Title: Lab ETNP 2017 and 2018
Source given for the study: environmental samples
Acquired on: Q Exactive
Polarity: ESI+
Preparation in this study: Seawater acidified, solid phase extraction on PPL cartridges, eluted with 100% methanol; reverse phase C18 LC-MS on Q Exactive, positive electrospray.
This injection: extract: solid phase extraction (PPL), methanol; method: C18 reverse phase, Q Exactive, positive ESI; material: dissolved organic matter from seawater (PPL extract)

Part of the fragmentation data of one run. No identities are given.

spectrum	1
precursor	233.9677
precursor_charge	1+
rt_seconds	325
m/e          intensity
105.0696     4
151.8617     9
169.8719     8
186.1855     6
187.8829     100
210.8989     96
216.1021     5
216.1382     13
233.9678     61
$$$$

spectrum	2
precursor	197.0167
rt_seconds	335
m/e          intensity
155.9902     10
174.0009     100
174.9849     67
192.0113     7
197.0168     5
$$$$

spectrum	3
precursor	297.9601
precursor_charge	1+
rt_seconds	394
m/e          intensity
180.0839     5
184.0426     20
256.9335     34
274.9442     100
280.1365     22
$$$$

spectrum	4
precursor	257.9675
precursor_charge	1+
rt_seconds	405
m/e          intensity
234.9514     100
252.9619     9
257.9673     21
$$$$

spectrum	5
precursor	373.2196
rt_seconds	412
m/e          intensity
100.1121     2
294.9171     2
295.9323     8
296.9163     13
311.9439     1
313.2021     2
313.9427     22
314.9266     5
331.9540     3
336.9581     1
337.9424     2
354.8950     9
373.2200     100
$$$$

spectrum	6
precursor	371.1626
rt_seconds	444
m/e          intensity
293.9343     39
294.9185     60
311.9450     100
312.9288     23
317.9337     5
329.9555     12
334.9609     7
335.9448     7
371.1577     6
$$$$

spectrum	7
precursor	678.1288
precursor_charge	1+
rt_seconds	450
m/e          intensity
547.1039     7
565.1154     37
583.1250     24
625.0818     100
625.1856     6
643.0922     23
666.1073     4
$$$$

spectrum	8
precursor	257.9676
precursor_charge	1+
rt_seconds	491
m/e          intensity
234.9513     100
252.9617     9
257.9674     22
$$$$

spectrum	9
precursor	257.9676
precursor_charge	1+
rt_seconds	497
m/e          intensity
234.9514     100
252.9616     8
257.9674     22
$$$$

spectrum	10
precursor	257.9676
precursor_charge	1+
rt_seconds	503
m/e          intensity
234.9514     100
252.9618     9
257.9674     23
$$$$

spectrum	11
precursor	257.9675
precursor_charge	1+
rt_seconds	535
m/e          intensity
234.9513     100
252.9615     8
257.9673     22
$$$$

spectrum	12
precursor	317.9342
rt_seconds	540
m/e          intensity
113.0596     100
123.0803     4
258.9651     20
276.9145     6
276.9421     7
276.9778     5
277.1778     13
294.9184     73
299.9567     4
300.1972     6
301.1794     5
312.9272     17
317.9344     8
$$$$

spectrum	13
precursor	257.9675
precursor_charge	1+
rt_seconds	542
m/e          intensity
234.9511     100
252.9615     8
257.9672     24
$$$$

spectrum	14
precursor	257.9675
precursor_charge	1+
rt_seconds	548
m/e          intensity
217.0779     4
234.9513     100
252.9615     9
257.9673     24
$$$$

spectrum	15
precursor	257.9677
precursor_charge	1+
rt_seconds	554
m/e          intensity
217.0779     4
234.9513     100
252.9611     8
257.9672     26
$$$$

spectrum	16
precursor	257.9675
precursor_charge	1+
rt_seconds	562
m/e          intensity
217.0775     7
234.9512     100
252.9613     8
257.9673     28
$$$$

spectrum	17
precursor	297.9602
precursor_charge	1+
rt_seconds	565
m/e          intensity
256.9337     34
263.2006     4
274.9443     100
279.9484     5
297.9598     7
$$$$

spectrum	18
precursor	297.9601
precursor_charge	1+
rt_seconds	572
m/e          intensity
256.9335     33
274.9441     100
279.9491     5
297.9598     7
$$$$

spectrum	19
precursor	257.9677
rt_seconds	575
m/e          intensity
217.0779     16
234.9513     100
240.2689     5
252.9609     8
257.9673     26
$$$$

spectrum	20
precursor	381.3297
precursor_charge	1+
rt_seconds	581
m/e          intensity
95.0157      1
113.0164     1
129.0478     13
131.0272     2
145.0428     16
147.0225     1
345.2706     1
347.2876     2
363.2321     1
363.3190     6
365.2982     4
381.3297     100
$$$$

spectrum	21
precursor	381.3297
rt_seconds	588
m/e          intensity
113.0164     1
129.0478     12
131.0273     2
145.0428     17
147.0220     1
347.2877     2
363.3195     7
365.2986     4
381.3297     100
$$$$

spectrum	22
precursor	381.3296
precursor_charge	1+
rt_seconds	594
m/e          intensity
95.0158      1
113.0163     1
129.0477     12
131.0271     2
145.0427     16
147.0218     1
347.2877     2
349.2478     1
363.3189     7
365.2980     4
381.3294     100
$$$$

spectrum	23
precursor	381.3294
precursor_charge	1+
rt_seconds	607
m/e          intensity
113.0166     1
129.0478     13
131.0272     2
145.0427     17
147.0220     1
345.2736     1
347.2875     2
363.3190     7
365.2984     4
381.3295     100
$$$$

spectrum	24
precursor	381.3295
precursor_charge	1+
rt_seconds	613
m/e          intensity
95.0158      1
113.0165     1
129.0477     13
131.0270     2
145.0426     17
147.0219     2
347.2874     2
363.3189     7
365.2980     4
381.3293     100
$$$$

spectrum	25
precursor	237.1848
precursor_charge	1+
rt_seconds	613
m/e          intensity
124.0516     1
125.0709     27
128.9533     1
178.0971     1
219.1507     1
237.1832     100
$$$$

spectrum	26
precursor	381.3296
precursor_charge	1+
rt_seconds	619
m/e          intensity
113.0165     1
129.0477     13
131.0270     2
145.0427     17
147.0219     1
347.2876     2
363.3190     7
365.2981     3
381.3295     100
$$$$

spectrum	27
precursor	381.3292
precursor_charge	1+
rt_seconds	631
m/e          intensity
113.0165     1
129.0478     13
131.0271     2
145.0427     18
147.0217     1
347.2876     2
363.3190     7
365.2982     4
381.3295     100
$$$$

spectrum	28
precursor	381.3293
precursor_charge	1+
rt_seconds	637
m/e          intensity
95.0158      1
113.0164     1
129.0477     13
131.0270     2
145.0426     18
147.0218     1
347.2876     3
363.3189     7
365.2982     4
381.3293     100
$$$$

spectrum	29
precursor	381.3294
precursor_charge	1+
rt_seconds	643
m/e          intensity
95.0158      1
113.0164     1
129.0477     13
131.0270     2
145.0426     18
147.0218     1
347.2874     3
363.3192     7
365.2982     4
381.3293     100
$$$$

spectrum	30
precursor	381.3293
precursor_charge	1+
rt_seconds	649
m/e          intensity
95.0158      1
113.0164     1
129.0477     14
131.0269     2
145.0426     18
147.0218     1
347.2874     2
363.3189     7
365.2979     3
381.3292     100
$$$$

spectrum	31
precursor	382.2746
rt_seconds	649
m/e          intensity
95.0158      1
100.1119     1
113.0165     2
129.0477     18
130.0482     4
131.0269     3
145.0426     23
146.0440     8
147.0219     2
204.1742     2
249.1019     1
346.2740     1
348.2894     5
364.3216     15
366.3010     8
382.2753     100
$$$$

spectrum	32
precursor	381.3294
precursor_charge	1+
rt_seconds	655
m/e          intensity
95.0158      1
113.0164     1
129.0477     14
131.0270     2
145.0426     18
147.0219     1
347.2876     3
363.3188     7
365.2981     4
381.3293     100
$$$$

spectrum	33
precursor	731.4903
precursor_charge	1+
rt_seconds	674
m/e          intensity
154.1229     4
186.1487     9
237.0793     58
238.0802     28
327.0771     10
383.1403     30
439.2031     50
495.2655     100
515.3837     29
516.3829     8
551.3289     45
607.3907     56
663.4529     36
$$$$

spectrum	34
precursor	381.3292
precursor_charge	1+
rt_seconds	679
m/e          intensity
95.0160      1
113.0163     1
129.0478     13
131.0270     2
145.0427     16
147.0219     1
345.2717     1
347.2875     2
363.3194     7
365.2982     4
381.3297     100
$$$$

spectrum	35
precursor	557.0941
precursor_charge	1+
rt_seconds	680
m/e          intensity
81.0705      3
83.0856      3
91.0578      4
95.0856      5
101.0601     3
107.0852     4
109.1008     4
113.0717     3
123.0420     5
123.0801     4
217.9015     3
229.0000     3
279.0943     5
329.2697     4
461.6649     3
539.0090     3
557.0948     100
$$$$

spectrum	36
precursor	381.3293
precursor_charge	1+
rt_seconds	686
m/e          intensity
95.0158      1
113.0167     1
129.0477     13
131.0269     2
145.0427     16
147.0220     1
347.2876     2
363.3191     7
365.2980     3
381.3295     100
$$$$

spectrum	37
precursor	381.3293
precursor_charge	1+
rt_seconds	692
m/e          intensity
95.0157      1
113.0164     1
129.0478     13
131.0272     2
145.0427     17
147.0221     1
347.2878     3
363.3192     7
365.2982     3
381.3297     100
$$$$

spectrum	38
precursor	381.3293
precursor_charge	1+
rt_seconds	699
m/e          intensity
95.0158      1
113.0164     1
129.0477     12
131.0270     2
145.0427     16
147.0219     1
347.2885     2
363.3191     6
365.2988     3
381.3295     100
$$$$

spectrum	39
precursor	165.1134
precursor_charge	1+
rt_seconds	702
m/e          intensity
81.0448      5
83.0604      53
97.0760      6
98.0712      4
107.0603     20
122.0712     9
123.0907     11
124.0868     100
125.0946     5
138.1011     5
148.0867     47
165.1111     97
$$$$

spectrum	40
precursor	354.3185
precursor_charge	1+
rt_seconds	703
m/e          intensity
75.0263      5
77.0055      5
79.0211      11
88.0757      6
93.0366      16
95.0158      26
117.0729     16
118.0318     5
131.0886     15
312.3261     12
313.2923     9
313.3289     100
331.3028     15
354.3204     5
$$$$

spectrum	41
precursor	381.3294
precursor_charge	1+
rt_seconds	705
m/e          intensity
95.0159      1
113.0164     1
129.0477     14
131.0271     2
145.0427     17
147.0221     1
347.2873     2
363.3188     7
365.2989     4
381.3295     100
$$$$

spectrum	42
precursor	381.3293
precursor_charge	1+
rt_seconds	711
m/e          intensity
95.0158      1
113.0161     1
129.0477     12
131.0272     2
145.0427     16
147.0217     1
347.2869     2
363.3195     6
365.2985     4
381.3295     100
$$$$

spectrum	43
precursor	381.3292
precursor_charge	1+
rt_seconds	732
m/e          intensity
81.0699      1
95.0157      1
109.1016     1
113.0165     1
129.0477     11
131.0267     2
145.0427     16
147.0219     1
347.2881     3
363.3188     7
365.2979     3
381.3294     100
$$$$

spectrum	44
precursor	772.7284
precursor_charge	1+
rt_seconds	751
m/e          intensity
210.1852     100
227.2119     23
474.4306     5
491.4570     19
$$$$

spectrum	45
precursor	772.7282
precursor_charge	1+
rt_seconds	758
m/e          intensity
210.1852     100
227.2119     25
474.4292     7
491.4574     20
$$$$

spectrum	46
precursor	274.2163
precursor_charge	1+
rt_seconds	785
m/e          intensity
88.0757      1
106.0862     1
243.1627     1
251.9367     1
256.1712     1
256.2069     1
256.2633     1
274.2172     100
$$$$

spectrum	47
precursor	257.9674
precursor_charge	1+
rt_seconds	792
m/e          intensity
234.9512     100
252.9617     9
257.9673     24
$$$$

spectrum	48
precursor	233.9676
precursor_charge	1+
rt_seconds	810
m/e          intensity
151.8625     2
169.8719     3
173.0795     2
187.8829     39
193.0841     4
210.8988     35
215.9574     2
217.1068     5
233.9678     100
$$$$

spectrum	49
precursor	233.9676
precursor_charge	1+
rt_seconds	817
m/e          intensity
92.0920      1
155.0699     2
187.8829     13
193.0832     2
210.8988     13
216.9547     3
217.1078     5
233.9678     100
$$$$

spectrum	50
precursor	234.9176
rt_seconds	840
m/e          intensity
128.9534     100
216.9536     12
$$$$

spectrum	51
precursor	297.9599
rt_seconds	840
m/e          intensity
128.9534     4
256.9333     35
274.9441     100
279.9155     12
$$$$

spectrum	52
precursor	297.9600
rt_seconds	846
m/e          intensity
256.9335     36
274.9442     100
279.9157     10
$$$$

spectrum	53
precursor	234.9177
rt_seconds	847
m/e          intensity
128.9534     100
216.9538     12
$$$$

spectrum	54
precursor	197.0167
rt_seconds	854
m/e          intensity
128.9534     12
155.9901     9
156.9743     4
174.0009     100
174.9848     64
192.0112     7
$$$$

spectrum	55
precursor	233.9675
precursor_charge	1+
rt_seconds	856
m/e          intensity
91.8709      1
135.9872     1
155.0696     1
173.0811     3
187.8826     3
193.0838     2
194.1280     1
210.8992     3
216.9533     3
217.1073     5
233.9676     100
$$$$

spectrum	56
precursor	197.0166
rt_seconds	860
m/e          intensity
128.9533     9
155.9901     10
174.0007     100
174.9847     65
192.0111     7
$$$$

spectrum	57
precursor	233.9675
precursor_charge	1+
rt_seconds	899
m/e          intensity
111.0444     1
155.0700     2
173.0806     3
187.8830     2
193.0843     1
210.8986     2
215.9581     1
216.9535     3
217.1077     5
233.9677     100
$$$$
